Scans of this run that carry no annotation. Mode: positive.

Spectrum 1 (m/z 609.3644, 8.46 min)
mz,intensity
83.013,8
132.998,10
145.906,8
175.094,10
179.060,8
211.092,8
219.173,11
239.159,7
257.138,8
271.112,9
271.155,11
283.266,10
285.170,8
300.071,11
311.834,8
360.113,8
363.789,8
373.091,10
386.749,10
422.366,7
428.146,8
445.181,10
468.390,8
504.952,8
545.669,10
553.441,8
607.283,11
609.363,100

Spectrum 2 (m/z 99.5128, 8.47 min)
mz,intensity
78.999,13
82.064,5
84.944,2
87.008,6
87.977,4
88.005,73
89.002,22
97.010,100
98.007,38

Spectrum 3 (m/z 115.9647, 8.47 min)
mz,intensity
87.059,4
92.950,9
97.068,13
104.949,7
115.966,100

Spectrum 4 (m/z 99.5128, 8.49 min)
mz,intensity
78.999,12
79.997,6
83.992,3
84.944,3
88.005,46
89.003,10
96.013,3
97.010,100
97.984,2
98.009,21

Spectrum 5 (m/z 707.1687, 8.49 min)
mz,intensity
117.958,6
128.886,7
132.977,6
144.991,7
147.060,7
150.045,6
174.997,6
193.158,7
210.023,7
210.945,7
213.986,6
226.066,6
248.990,8
250.970,7
268.008,10
269.002,9
270.984,7
299.071,7
357.048,6
373.097,12
430.083,8
460.739,6
579.981,22
580.976,11
622.030,9
623.044,9
634.573,7
707.173,100

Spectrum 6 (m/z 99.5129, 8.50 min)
mz,intensity
79.000,13
79.996,5
83.995,3
85.068,3
88.004,56
89.001,12
94.001,3
97.010,100
98.007,22

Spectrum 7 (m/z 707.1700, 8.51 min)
mz,intensity
120.986,4
164.053,4
168.057,5
205.926,4
225.034,6
225.063,7
225.168,5
266.996,4
285.017,5
288.059,4
293.859,4
296.939,4
299.064,9
355.068,6
356.069,7
357.069,4
358.074,4
372.102,10
373.094,12
374.088,7
447.131,7
470.208,5
550.368,4
579.962,7
622.032,6
637.379,4
694.932,4
707.171,100

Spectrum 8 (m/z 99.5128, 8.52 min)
mz,intensity
76.934,3
79.001,14
79.996,6
84.002,3
88.004,47
89.002,34
96.010,2
97.010,100
97.114,3
98.007,31

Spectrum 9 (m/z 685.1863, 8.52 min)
mz,intensity
91.059,15
149.049,21
167.059,29
191.001,15
223.066,51
225.045,51
226.044,19
239.097,16
248.981,24
250.967,23
266.999,40
267.999,22
281.048,27
285.010,45
299.061,27
341.017,23
355.071,77
356.068,19
357.073,22
359.030,49
371.103,100
372.092,15
373.104,20
429.091,49
430.087,22
445.121,34
446.125,15
597.952,24

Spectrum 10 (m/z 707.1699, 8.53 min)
mz,intensity
157.130,3
168.040,3
206.015,3
223.074,7
224.067,4
225.042,4
226.051,4
241.939,4
243.153,3
266.999,3
286.009,4
299.068,3
356.071,3
357.083,6
360.040,3
371.102,6
372.107,3
373.117,3
413.192,3
429.085,3
431.084,5
446.121,6
459.268,3
479.651,3
508.127,3
622.030,4
664.059,3
707.168,100

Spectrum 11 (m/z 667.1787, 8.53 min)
mz,intensity
91.059,15
149.045,59
151.044,21
167.054,37
190.906,18
221.086,24
225.047,46
226.048,17
239.094,60
268.980,16
281.049,14
285.021,19
299.064,28
301.067,16
341.024,22
342.993,22
344.982,17
355.068,66
359.027,63
360.030,30
361.035,21
363.035,18
372.103,14
401.059,15
419.007,16
429.090,100
430.100,45
431.094,24

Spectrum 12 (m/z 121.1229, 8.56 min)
mz,intensity
79.990,31
88.003,42
95.088,24
97.009,100
103.110,9
103.960,29
104.116,12
106.014,52
114.982,21
115.968,64
115.987,35
116.965,26

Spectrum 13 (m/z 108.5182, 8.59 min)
mz,intensity
79.000,18
81.069,28
87.005,41
89.002,35
91.938,10
96.010,7
97.010,100
98.006,40
98.970,8
101.008,20
106.015,20
107.014,30

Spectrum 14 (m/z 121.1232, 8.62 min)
mz,intensity
77.062,50
80.938,28
88.003,70
101.012,58
114.976,22
115.949,50
117.960,100

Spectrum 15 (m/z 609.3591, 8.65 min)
mz,intensity
134.057,6
163.147,8
174.927,4
221.091,5
233.151,5
239.096,6
253.100,6
255.910,6
273.078,6
276.115,7
285.998,5
286.110,5
325.165,4
355.076,30
356.077,5
357.073,5
391.175,5
400.991,4
403.750,4
441.314,6
483.249,4
489.053,5
501.238,4
532.942,5
561.151,5
575.539,4
607.492,5
609.361,100

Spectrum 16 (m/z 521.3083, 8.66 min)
mz,intensity
79.053,13
80.949,9
85.029,11
109.087,13
127.075,9
139.155,10
140.018,10
180.972,8
185.964,8
186.968,8
189.972,10
190.901,19
224.995,8
243.052,8
243.139,10
265.001,11
265.020,10
268.971,8
305.174,11
324.820,9
359.024,8
359.791,11
391.969,9
403.719,14
413.754,10
471.094,10
477.375,12
521.305,100

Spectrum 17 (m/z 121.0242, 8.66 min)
mz,intensity
79.939,22
84.995,43
97.012,58
98.007,12
98.940,28
102.943,48
107.072,37
109.018,44
114.980,26
115.964,100
117.956,36

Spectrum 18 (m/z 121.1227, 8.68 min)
mz,intensity
78.929,18
79.055,57
80.933,22
84.990,27
88.006,45
96.875,23
97.012,43
98.007,29
99.006,46
100.015,48
100.095,22
102.946,24
102.959,31
103.956,59
106.014,51
110.963,9
115.020,26
115.965,100
117.850,8
117.960,57
119.031,8

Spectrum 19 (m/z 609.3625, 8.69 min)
mz,intensity
105.072,5
109.102,5
136.965,5
145.015,5
147.098,5
156.044,6
159.991,6
199.034,5
201.039,6
211.062,5
225.044,6
227.021,6
229.923,5
230.994,7
239.089,11
269.035,5
282.273,5
299.057,15
315.184,6
355.071,32
356.067,7
389.179,5
444.936,5
492.124,5
563.361,10
606.544,6
607.353,7
609.364,100

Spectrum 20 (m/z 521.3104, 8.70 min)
mz,intensity
102.970,10
111.044,8
127.038,7
141.050,6
149.050,7
153.002,7
155.180,7
157.024,7
165.095,8
185.034,7
190.904,14
200.847,8
215.116,8
223.071,11
223.103,7
225.039,7
251.129,6
262.094,9
262.896,6
298.944,7
299.059,6
345.925,6
361.039,6
364.816,7
403.195,6
455.716,9
461.342,6
521.308,100

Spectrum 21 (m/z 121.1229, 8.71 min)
mz,intensity
78.931,73
80.050,46
91.964,54
96.943,46
97.009,100
98.006,45
99.936,46
100.114,18
101.008,25
103.954,20
107.016,51
109.022,57
110.018,79
114.973,33
117.966,37

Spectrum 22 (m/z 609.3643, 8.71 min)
mz,intensity
98.067,8
103.978,9
111.005,7
115.972,10
156.134,7
164.966,7
166.909,7
167.056,12
171.069,8
206.019,7
209.013,7
209.816,8
239.096,30
268.985,7
284.027,7
286.015,8
299.070,13
308.224,7
315.187,9
355.072,32
356.067,14
357.785,10
358.067,11
371.179,7
385.232,9
387.974,8
607.364,8
609.360,100

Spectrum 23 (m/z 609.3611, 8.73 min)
mz,intensity
135.119,7
139.042,6
165.077,7
190.898,5
191.006,10
207.029,6
210.012,5
221.083,6
221.153,5
239.094,17
240.106,7
246.084,7
250.969,9
266.981,6
267.118,5
267.999,6
285.017,15
299.070,11
301.059,10
344.977,10
351.175,5
355.073,57
356.076,17
357.073,10
454.087,6
607.559,9
607.597,5
609.359,100

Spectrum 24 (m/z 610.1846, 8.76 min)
mz,intensity
146.967,12
147.064,13
149.042,22
173.117,13
221.089,23
225.041,20
261.021,14
267.001,36
268.979,23
283.045,14
284.821,13
285.008,31
299.060,72
299.315,18
324.826,17
331.806,16
331.965,15
350.726,15
355.073,100
356.075,24
357.075,58
402.961,13
415.033,15
417.044,16
418.995,26
433.057,17
507.335,13
563.319,14

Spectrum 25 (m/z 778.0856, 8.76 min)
mz,intensity
113.136,6
164.964,9
184.075,6
195.006,11
216.088,6
232.952,5
235.087,6
237.098,7
243.943,9
244.927,10
244.999,7
249.934,6
284.812,5
307.989,7
310.139,6
315.062,5
317.936,8
334.714,5
337.952,6
370.185,5
409.950,9
461.344,6
550.633,5
581.977,10
693.996,100
695.008,23
736.043,15
737.046,8

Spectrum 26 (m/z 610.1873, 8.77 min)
mz,intensity
167.051,7
184.892,7
190.901,8
221.086,13
222.089,10
223.058,8
225.050,11
239.098,28
239.139,7
240.098,13
268.984,7
285.012,20
286.019,10
295.116,7
299.065,36
300.064,12
355.072,100
356.076,31
357.064,16
373.087,11
380.090,7
393.234,7
415.045,16
418.999,8
489.062,10
579.129,11
607.278,7
610.190,15

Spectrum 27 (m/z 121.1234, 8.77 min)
mz,intensity
76.933,39
83.997,55
88.005,59
97.012,100
98.964,48
100.008,61
103.055,59
110.909,38
115.964,62

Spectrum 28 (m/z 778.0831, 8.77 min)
mz,intensity
152.029,5
153.009,4
175.989,6
190.903,6
195.139,4
205.923,5
207.922,4
210.918,4
225.939,6
226.936,4
228.930,7
234.966,7
243.940,8
248.921,6
328.986,5
355.078,5
371.104,5
429.951,8
449.958,14
501.925,4
541.958,9
561.964,14
605.559,7
693.997,100
694.997,19
696.014,5
735.993,5
736.042,19

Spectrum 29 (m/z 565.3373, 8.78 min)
mz,intensity
95.086,6
125.135,5
137.059,5
141.091,6
180.876,6
199.065,9
219.897,6
219.983,5
222.014,8
232.062,6
266.808,6
281.300,13
282.280,70
283.283,8
299.309,33
300.313,8
309.316,7
309.336,9
310.312,39
311.316,21
312.338,5
322.913,5
327.337,14
395.972,5
531.483,5
562.508,6
563.557,5
565.337,100

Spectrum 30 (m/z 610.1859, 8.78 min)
mz,intensity
80.945,7
135.092,10
139.039,7
149.044,18
150.050,13
156.997,7
207.035,8
221.086,16
225.042,10
239.093,18
240.879,7
266.997,6
281.055,24
299.065,41
344.970,10
355.073,100
356.071,24
357.065,27
360.170,8
372.106,7
374.079,7
400.997,7
415.037,14
489.056,10
526.031,7
577.064,6
579.131,8
610.188,7

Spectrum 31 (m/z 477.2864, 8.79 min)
mz,intensity
109.067,14
123.117,13
133.099,19
137.009,10
137.060,12
154.074,10
155.029,11
162.893,14
182.869,10
193.088,11
195.021,13
207.109,13
237.087,13
242.954,9
251.050,30
253.036,21
270.970,13
290.908,11
294.150,10
300.104,19
309.105,37
310.115,10
333.171,10
352.000,9
365.175,46
365.381,8
433.129,11
477.285,100

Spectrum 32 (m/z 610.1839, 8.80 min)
mz,intensity
147.064,8
149.044,15
167.056,10
196.977,7
221.088,11
222.935,7
225.042,10
239.095,27
240.096,8
241.096,7
267.000,6
268.980,18
281.055,8
285.008,17
299.072,11
300.060,15
301.061,17
326.973,7
355.070,100
356.070,37
357.070,19
371.102,13
373.101,17
402.963,8
415.039,10
490.071,9
577.125,9
610.186,19

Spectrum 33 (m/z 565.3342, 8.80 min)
mz,intensity
85.090,5
99.115,5
109.107,4
123.043,5
124.121,6
139.039,6
142.038,5
198.999,7
205.976,6
229.073,5
251.034,7
260.210,4
281.297,13
282.279,37
283.282,7
299.298,7
302.762,5
305.169,6
309.330,16
310.308,61
311.319,11
327.296,4
327.333,11
411.236,4
453.214,6
477.312,5
523.251,4
565.335,100

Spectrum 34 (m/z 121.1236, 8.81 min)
mz,intensity
78.931,40
79.072,16
83.941,23
88.003,76
89.002,26
94.066,25
95.017,19
97.009,60
100.014,37
101.010,19
102.091,21
103.056,13
106.018,74
107.011,24
108.012,21
109.019,48
110.014,19
115.964,100
117.963,24

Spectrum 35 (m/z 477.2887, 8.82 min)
mz,intensity
90.977,8
91.058,8
133.998,7
140.070,6
153.008,6
159.118,8
167.060,7
171.011,8
179.069,12
197.030,6
211.093,6
223.095,9
240.887,6
252.035,7
256.978,8
257.156,6
271.037,7
307.109,9
309.104,11
363.161,8
365.167,10
383.181,6
423.261,8
437.037,6
475.282,10
475.339,9
475.386,7
477.285,100

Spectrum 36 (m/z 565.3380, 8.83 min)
mz,intensity
82.026,6
116.072,5
121.103,6
138.136,6
140.046,6
159.993,7
176.988,6
185.077,6
222.181,10
257.138,6
263.129,7
273.103,6
281.298,15
282.282,77
283.282,27
297.282,6
299.307,27
307.930,9
309.331,13
310.313,63
311.314,10
327.348,16
392.226,7
481.832,6
496.961,7
518.293,7
519.338,13
565.331,100

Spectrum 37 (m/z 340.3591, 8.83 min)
mz,intensity
81.069,12
83.083,19
95.086,12
123.119,18
135.115,13
156.029,9
163.143,18
165.080,10
177.089,14
187.060,11
203.107,10
212.206,15
214.026,11
214.953,9
242.848,10
254.052,11
271.061,11
272.822,12
275.112,10
276.217,9
277.145,12
280.136,9
282.283,15
295.078,13
303.304,10
321.315,19
338.336,9
340.358,100

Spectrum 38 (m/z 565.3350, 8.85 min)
mz,intensity
93.031,6
131.072,5
139.113,5
157.959,5
202.085,6
223.944,7
225.066,6
242.879,6
261.917,5
266.962,5
281.304,16
282.286,56
284.290,10
290.103,7
299.305,8
300.322,5
308.947,9
309.324,10
310.314,48
312.323,7
327.339,15
328.340,5
389.065,7
453.214,6
475.103,5
543.424,5
563.341,5
565.334,100

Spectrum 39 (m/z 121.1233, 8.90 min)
mz,intensity
88.004,43
89.005,100
97.010,100
98.008,43
103.956,40
107.014,40
109.020,43
115.964,83
116.976,53
117.959,32

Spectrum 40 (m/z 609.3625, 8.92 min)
mz,intensity
95.085,8
131.038,6
147.065,6
149.102,5
163.149,8
195.142,5
213.049,7
213.114,6
221.088,5
239.095,14
266.996,5
281.801,7
285.014,10
296.107,6
299.066,8
308.307,6
344.981,7
355.072,52
356.070,12
357.069,13
358.065,5
371.107,13
373.083,6
403.949,5
489.052,8
578.145,6
593.312,5
609.361,100

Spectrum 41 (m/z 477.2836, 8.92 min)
mz,intensity
80.945,16
93.020,8
95.089,5
136.953,8
138.998,9
150.125,7
160.988,9
165.106,10
170.932,8
170.998,10
189.033,8
209.090,5
219.883,6
237.117,8
239.109,6
239.155,7
253.034,12
268.205,7
287.090,8
307.115,8
307.197,7
335.177,6
363.157,8
365.172,9
396.792,6
435.282,6
459.384,8
477.286,100

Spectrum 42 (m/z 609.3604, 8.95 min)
mz,intensity
91.061,5
113.065,4
123.123,5
124.121,4
159.005,4
167.104,4
178.101,4
180.874,4
183.141,4
233.128,4
239.094,6
252.241,5
254.985,5
272.110,5
273.012,4
283.025,4
285.010,12
290.113,6
299.063,11
310.120,4
355.075,44
356.068,10
357.075,18
371.156,4
416.034,5
479.721,5
605.571,4
609.361,100

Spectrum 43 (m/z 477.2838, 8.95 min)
mz,intensity
83.047,6
105.070,7
109.033,5
110.068,7
121.063,7
123.082,8
132.105,9
137.068,6
147.118,7
153.134,8
155.017,8
171.012,7
181.091,10
205.125,9
216.026,6
217.020,7
233.077,6
307.113,6
363.178,6
366.162,6
419.237,5
420.122,5
424.279,7
429.285,7
429.855,9
468.052,6
475.396,8
477.283,100

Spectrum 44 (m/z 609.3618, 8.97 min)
mz,intensity
109.101,5
126.126,6
134.102,4
151.080,4
155.033,4
167.031,5
167.064,4
179.964,4
183.060,4
190.897,4
193.083,5
207.036,7
221.075,4
239.091,8
270.867,4
285.009,13
289.097,5
299.059,9
315.150,5
340.322,5
355.054,6
355.074,5
355.252,6
356.076,8
373.081,7
419.004,4
439.099,5
609.362,100

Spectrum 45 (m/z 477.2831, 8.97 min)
mz,intensity
82.008,7
99.047,4
111.110,5
118.998,8
123.044,5
135.081,5
161.136,7
163.111,6
171.005,4
207.012,6
207.035,5
209.077,5
225.049,8
251.058,5
263.020,4
266.113,8
283.123,6
302.856,8
335.190,4
363.171,9
364.183,5
365.167,18
376.777,6
421.225,7
451.173,7
475.255,6
475.397,7
477.285,100

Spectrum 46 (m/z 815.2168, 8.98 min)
mz,intensity
147.067,25
149.044,22
167.057,41
225.045,32
227.031,13
239.095,36
248.988,16
265.023,12
267.002,52
270.949,12
281.023,13
281.052,13
283.041,29
285.007,24
286.009,12
295.110,15
299.064,70
300.070,30
326.972,13
344.983,14
355.071,100
356.070,24
357.069,19
373.079,15
386.779,13
429.081,13
565.516,18
653.402,12

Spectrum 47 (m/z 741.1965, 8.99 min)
mz,intensity
90.977,14
147.065,28
149.049,29
167.058,38
195.000,15
225.046,14
239.096,33
268.006,13
281.055,41
285.010,12
299.063,100
300.063,54
301.063,27
344.978,25
355.074,40
359.032,57
360.030,13
415.036,61
416.029,20
417.043,16
429.093,32
431.084,18
503.115,32
504.117,19
505.110,18
506.108,14
565.522,61
566.523,38

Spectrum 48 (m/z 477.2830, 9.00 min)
mz,intensity
126.026,6
146.997,4
165.050,6
170.950,5
189.990,5
190.047,7
192.875,4
205.198,4
206.037,5
206.081,5
207.128,5
209.079,7
223.120,5
234.026,5
286.814,4
292.090,5
293.367,6
307.122,6
309.137,11
314.794,5
331.124,5
342.023,5
363.179,5
365.190,7
395.083,5
444.305,4
475.385,7
477.289,100

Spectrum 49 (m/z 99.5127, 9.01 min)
mz,intensity
76.932,2
78.999,3
82.064,2
83.050,3
88.005,44
89.003,9
93.001,2
97.010,100
98.007,25

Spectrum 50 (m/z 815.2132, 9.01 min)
mz,intensity
123.083,16
149.045,22
167.055,37
179.001,18
198.026,17
221.083,17
225.042,19
229.038,22
239.100,36
241.093,24
265.021,21
281.053,39
282.052,21
284.993,27
299.064,41
300.064,27
301.062,27
314.777,18
326.970,27
341.310,16
355.068,100
356.084,46
357.076,17
359.036,18
410.337,20
431.029,22
565.538,17
729.977,45

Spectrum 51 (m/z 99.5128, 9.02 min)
mz,intensity
79.004,4
85.934,3
87.980,4
88.004,57
89.003,15
97.010,100
98.007,18

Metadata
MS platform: maXis
Run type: pooled QC
Project: CMI - UVA Fecal Metabolomics Rotavirus Dataset
